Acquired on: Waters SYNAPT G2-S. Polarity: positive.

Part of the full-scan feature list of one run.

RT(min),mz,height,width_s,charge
5.82,177.124,1.5e2,8,-
5.82,109.963,1.0e2,4,-
5.82,309.188,9.4e1,10,-
5.82,140.961,1.5e2,7,-
5.82,174.123,1.3e2,4,-
5.82,133.922,1.3e2,4,-
5.82,173.043,1.1e2,2,-
5.83,126.965,3.5e2,3,-
5.83,142.960,3.4e2,2,-
5.83,181.104,1.5e2,19,-
5.83,122.054,1.3e2,3,-
5.84,137.958,4.2e2,3,-
5.84,194.114,3.9e2,7,-
5.84,172.973,1.8e2,8,-
5.84,208.940,1.4e2,20,-
5.84,167.087,8.4e1,4,-
5.85,201.106,2.3e2,9,-
5.85,133.080,1.7e2,5,-
5.85,312.332,1.6e2,6,-
5.85,195.120,1.4e2,7,-
5.85,168.950,1.2e2,10,-
5.85,158.092,3.0e2,11,-
5.85,151.918,2.0e2,6,-
5.85,245.097,1.7e2,3,-
5.85,184.881,8.5e1,4,-
5.86,231.118,4.4e2,4,-
5.86,183.110,3.6e2,7,-
5.86,116.971,2.5e2,9,-
5.86,229.138,2.1e2,5,-
5.86,103.949,1.5e2,24,-
5.86,138.967,1.2e2,4,-
5.86,307.862,7.6e1,4,-
5.87,195.909,3.9e2,7,-
5.87,268.910,2.4e2,5,-
5.87,192.937,1.9e2,4,-
5.87,166.954,1.8e2,17,-
5.87,194.003,1.6e2,6,-
5.87,144.977,1.4e2,20,-
5.87,282.906,1.2e2,6,-
5.88,139.957,2.0e2,5,-
